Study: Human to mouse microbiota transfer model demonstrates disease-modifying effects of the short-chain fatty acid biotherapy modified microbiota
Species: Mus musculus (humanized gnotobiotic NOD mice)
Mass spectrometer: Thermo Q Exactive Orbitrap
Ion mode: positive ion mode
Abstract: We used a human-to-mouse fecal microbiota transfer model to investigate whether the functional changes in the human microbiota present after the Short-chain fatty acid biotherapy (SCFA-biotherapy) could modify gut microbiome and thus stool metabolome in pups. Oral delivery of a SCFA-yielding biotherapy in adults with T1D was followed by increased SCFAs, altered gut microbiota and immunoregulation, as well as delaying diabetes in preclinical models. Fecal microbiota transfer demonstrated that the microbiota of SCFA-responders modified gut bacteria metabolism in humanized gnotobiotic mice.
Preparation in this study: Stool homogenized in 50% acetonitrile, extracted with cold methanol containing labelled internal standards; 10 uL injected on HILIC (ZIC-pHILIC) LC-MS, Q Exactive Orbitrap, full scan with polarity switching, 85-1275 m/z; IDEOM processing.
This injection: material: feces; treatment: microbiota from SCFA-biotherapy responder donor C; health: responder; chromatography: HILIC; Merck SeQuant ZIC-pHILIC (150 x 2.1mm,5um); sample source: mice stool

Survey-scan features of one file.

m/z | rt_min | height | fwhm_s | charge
324.1580 | 8.74 | 3.8e6 | 97 | -
360.1650 | 8.74 | 2.4e6 | 34 | -
314.0925 | 8.74 | 1.9e6 | 16 | -
313.1529 | 8.74 | 1.3e6 | 13 | -
196.1083 | 8.74 | 1.1e6 | 21 | -
317.0811 | 8.74 | 1.0e6 | 20 | -
369.1407 | 8.74 | 1.0e6 | 25 | -
268.0934 | 8.74 | 9.3e5 | 22 | -
276.1206 | 8.76 | 1.6e6 | 56 | -
246.1454 | 8.78 | 3.4e6 | 41 | -
289.0929 | 8.78 | 2.2e6 | 26 | -
300.1065 | 8.78 | 2.1e6 | 21 | -
298.1476 | 8.78 | 1.6e6 | 66 | -
317.1349 | 8.78 | 1.4e6 | 15 | -
399.1880 | 8.78 | 1.4e6 | 23 | -
281.0774 | 8.78 | 1.3e6 | 28 | -
308.1220 | 8.78 | 1.2e6 | 23 | -
188.0382 | 8.78 | 1.2e6 | 16 | -
381.1660 | 8.78 | 1.1e6 | 48 | -
251.1394 | 8.78 | 1.1e6 | 23 | -
324.1294 | 8.79 | 2.6e6 | 19 | -
302.1226 | 8.79 | 1.6e6 | 24 | -
205.1272 | 8.79 | 1.0e6 | 47 | -
598.1767 | 8.79 | 1.0e6 | 6 | -
344.1989 | 8.79 | 9.7e5 | 18 | -
301.1394 | 8.81 | 1.9e6 | 39 | -
229.0983 | 8.82 | 4.4e6 | 16 | -
128.0709 | 8.82 | 3.7e6 | 51 | -
448.2191 | 8.82 | 2.5e6 | 13 | -
224.1124 | 8.82 | 2.0e6 | 17 | -
328.1539 | 8.82 | 1.5e6 | 8 | -
455.1172 | 8.84 | 3.2e6 | 16 | -
278.1248 | 8.84 | 2.2e6 | 73 | -
187.1083 | 8.84 | 1.8e6 | 44 | -
341.1466 | 8.84 | 1.1e6 | 18 | -
189.0957 | 8.84 | 1.1e6 | 104 | -
385.1766 | 8.84 | 1.0e6 | 24 | -
185.0815 | 8.84 | 1.0e6 | 63 | -
322.1448 | 8.84 | 9.5e5 | 44 | -
225.1239 | 8.85 | 4.2e6 | 19 | -
284.1488 | 8.85 | 3.8e6 | 53 | -
280.1296 | 8.85 | 2.3e6 | 16 | -
435.2359 | 8.85 | 1.9e6 | 18 | -
331.1296 | 8.85 | 1.6e6 | 20 | -
382.1136 | 8.85 | 1.5e6 | 17 | -
360.1291 | 8.85 | 1.4e6 | 16 | -
286.1602 | 8.85 | 1.3e6 | 23 | -
244.0988 | 8.87 | 2.1e6 | 16 | -
210.0973 | 8.87 | 1.8e6 | 12 | -
204.0445 | 8.87 | 1.5e6 | 16 | -
126.0916 | 8.87 | 1.4e6 | 19 | -
334.1500 | 8.87 | 1.2e6 | 42 | -
343.1501 | 8.88 | 1.8e6 | 27 | -
171.0953 | 8.88 | 1.0e6 | 15 | -
195.0771 | 8.88 | 9.8e5 | 35 | -
310.0912 | 8.88 | 9.4e5 | 8 | -
214.0716 | 8.90 | 2.4e6 | 18 | -
283.0802 | 8.90 | 1.4e6 | 16 | -
330.1184 | 8.90 | 1.3e6 | 27 | -
223.1196 | 8.91 | 4.5e6 | 16 | -
304.1395 | 8.91 | 3.8e6 | 20 | -
307.1490 | 8.91 | 1.8e6 | 15 | -
204.0873 | 8.93 | 3.9e6 | 16 | -
224.1287 | 8.93 | 2.0e6 | 18 | -
279.0959 | 8.93 | 1.7e6 | 16 | -
430.1950 | 8.93 | 1.0e6 | 33 | -
244.0279 | 8.93 | 1.0e6 | 14 | -
136.0761 | 8.93 | 9.6e5 | 16 | -
332.1340 | 8.96 | 1.2e6 | 90 | -
227.1396 | 8.97 | 5.0e6 | 25 | -
185.0927 | 8.97 | 3.9e6 | 22 | 1
260.0924 | 8.97 | 3.7e6 | 20 | -
208.0975 | 8.97 | 3.4e6 | 24 | -
156.0770 | 8.97 | 1.7e6 | 20 | -
316.1382 | 8.97 | 1.6e6 | 35 | -
292.1912 | 8.97 | 1.5e6 | 18 | -
215.0924 | 8.97 | 1.5e6 | 50 | -
238.0938 | 8.97 | 1.3e6 | 18 | -
197.1015 | 8.97 | 1.2e6 | 25 | -
330.1827 | 8.97 | 1.2e6 | 25 | -
407.1924 | 8.97 | 1.1e6 | 27 | -
285.1076 | 8.97 | 1.0e6 | 27 | -
302.1369 | 8.97 | 1.0e6 | 5 | -
281.1256 | 8.97 | 9.3e5 | 20 | -
384.1770 | 8.99 | 4.9e6 | 24 | -
300.1210 | 8.99 | 4.3e6 | 20 | -
284.1247 | 8.99 | 4.3e6 | 53 | -
255.1455 | 8.99 | 1.2e6 | 44 | -
318.0984 | 8.99 | 1.1e6 | 17 | -
399.1776 | 8.99 | 1.1e6 | 25 | -
373.1738 | 8.99 | 1.1e6 | 23 | -
167.0820 | 9.00 | 1.1e6 | 34 | -
254.1242 | 9.02 | 1.9e6 | 34 | -
99.0554 | 9.03 | 1.6e6 | 14 | -
333.1443 | 9.03 | 1.4e6 | 23 | -
277.1185 | 9.03 | 1.4e6 | 85 | -
382.2086 | 9.03 | 1.2e6 | 23 | -
282.1548 | 9.03 | 1.0e6 | 10 | -
304.1765 | 9.03 | 1.0e6 | 47 | -
268.0814 | 9.03 | 1.0e6 | 28 | -
234.0772 | 9.05 | 3.1e6 | 33 | -
385.1782 | 9.05 | 1.3e6 | 11 | -
259.0801 | 9.05 | 1.2e6 | 34 | -
181.0724 | 9.05 | 1.0e6 | 11 | -
231.0520 | 9.05 | 1.0e6 | 15 | -
247.1161 | 9.05 | 9.7e5 | 17 | -
231.1142 | 9.06 | 2.5e6 | 22 | -
266.1390 | 9.06 | 9.5e5 | 27 | -
167.0933 | 9.06 | 9.3e5 | 13 | -
210.0879 | 9.09 | 4.3e6 | 17 | -
117.0548 | 9.09 | 3.9e6 | 17 | -
230.1498 | 9.11 | 4.8e6 | 16 | -
234.1342 | 9.11 | 4.1e6 | 71 | -
349.1609 | 9.11 | 3.9e6 | 34 | -
126.0664 | 9.11 | 3.2e6 | 17 | -
332.1599 | 9.11 | 3.1e6 | 20 | -
263.1240 | 9.11 | 2.2e6 | 47 | -
357.1830 | 9.11 | 1.8e6 | 16 | -
354.2022 | 9.11 | 1.7e6 | 21 | -
696.5361 | 9.11 | 9.3e5 | 14 | -
246.0871 | 9.13 | 3.5e6 | 17 | 1
175.0804 | 9.13 | 1.7e6 | 48 | -
304.1017 | 9.13 | 1.1e6 | 30 | -
168.1024 | 9.13 | 1.0e6 | 13 | -
362.1443 | 9.13 | 1.0e6 | 12 | -
369.1397 | 9.13 | 9.5e5 | 34 | -
312.1443 | 9.14 | 1.8e6 | 24 | -
265.1021 | 9.16 | 2.4e6 | 19 | -
296.1620 | 9.16 | 2.1e6 | 21 | -
333.1651 | 9.16 | 1.1e6 | 55 | -
394.1621 | 9.16 | 9.8e5 | 10 | -
176.1287 | 9.17 | 3.0e6 | 31 | -
248.1495 | 9.17 | 9.8e5 | 33 | -
236.0783 | 9.19 | 4.2e6 | 19 | -
336.1920 | 9.19 | 2.3e6 | 26 | -
320.1976 | 9.19 | 1.3e6 | 41 | -
159.0768 | 9.20 | 2.6e6 | 14 | -
146.0603 | 9.20 | 2.0e6 | 15 | -
186.1243 | 9.20 | 9.5e5 | 25 | -
250.1292 | 9.22 | 3.4e6 | 22 | -
433.1126 | 9.22 | 1.9e6 | 16 | -
201.0876 | 9.22 | 1.9e6 | 24 | -
621.1429 | 9.22 | 1.6e6 | 17 | -
208.0834 | 9.22 | 1.2e6 | 23 | -
388.2593 | 9.22 | 1.1e6 | 31 | -
356.1331 | 9.22 | 1.0e6 | 11 | -
246.0981 | 9.23 | 2.6e6 | 92 | -
219.1430 | 9.23 | 1.4e6 | 14 | -
182.1028 | 9.23 | 1.1e6 | 24 | -
364.1519 | 9.23 | 1.0e6 | 15 | -
587.0712 | 9.23 | 9.8e5 | 15 | -
221.1031 | 9.23 | 9.3e5 | 16 | -
150.1128 | 9.25 | 3.0e6 | 16 | -
308.1355 | 9.25 | 2.4e6 | 21 | -
293.1108 | 9.25 | 2.3e6 | 23 | -
219.0980 | 9.25 | 2.0e6 | 47 | -
556.1668 | 9.25 | 1.8e6 | 17 | -
176.0712 | 9.25 | 1.1e6 | 16 | -
238.0892 | 9.25 | 1.0e6 | 13 | -
278.1143 | 9.25 | 9.6e5 | 16 | -
338.1714 | 9.26 | 2.9e6 | 15 | -
349.1398 | 9.26 | 1.6e6 | 32 | -
239.1233 | 9.26 | 1.5e6 | 12 | -
322.1434 | 9.26 | 1.3e6 | 16 | -
286.1071 | 9.26 | 1.3e6 | 21 | -
220.1085 | 9.26 | 1.2e6 | 35 | -
216.0697 | 9.28 | 2.0e6 | 15 | -
257.1500 | 9.28 | 2.0e6 | 19 | -
483.1706 | 9.28 | 1.4e6 | 14 | -
247.1291 | 9.28 | 1.3e6 | 19 | -
263.1028 | 9.28 | 1.2e6 | 48 | -
243.1180 | 9.28 | 1.0e6 | 53 | -
99.0441 | 9.29 | 3.7e6 | 18 | -
293.1864 | 9.29 | 1.6e6 | 23 | -
463.1793 | 9.29 | 9.5e5 | 23 | -
523.2267 | 9.31 | 2.0e6 | 14 | -
329.1830 | 9.31 | 1.6e6 | 16 | -
137.0351 | 9.31 | 1.5e6 | 7 | -
406.2087 | 9.31 | 1.4e6 | 25 | -
142.0503 | 9.31 | 1.3e6 | 18 | -
367.1495 | 9.31 | 1.1e6 | 43 | -
262.0806 | 9.31 | 9.5e5 | 14 | -
409.1726 | 9.32 | 2.3e6 | 18 | -
527.1613 | 9.32 | 1.9e6 | 9 | -
154.0866 | 9.34 | 4.0e6 | 16 | -
451.1645 | 9.34 | 3.3e6 | 18 | -
138.0432 | 9.34 | 3.2e6 | 13 | -
213.0874 | 9.34 | 2.1e6 | 29 | -
175.1083 | 9.34 | 2.0e6 | 23 | -
489.1708 | 9.34 | 2.0e6 | 9 | -
276.1591 | 9.34 | 1.7e6 | 15 | -
119.0354 | 9.34 | 1.3e6 | 15 | -
198.1131 | 9.34 | 1.3e6 | 37 | -
318.1819 | 9.34 | 1.0e6 | 29 | -
455.1168 | 9.35 | 4.2e6 | 24 | 1
241.0712 | 9.35 | 3.9e6 | 18 | -
184.0609 | 9.35 | 3.6e6 | 16 | -
172.1085 | 9.35 | 3.5e6 | 15 | -
505.1798 | 9.35 | 2.2e6 | 9 | -
179.0819 | 9.35 | 1.7e6 | 18 | -
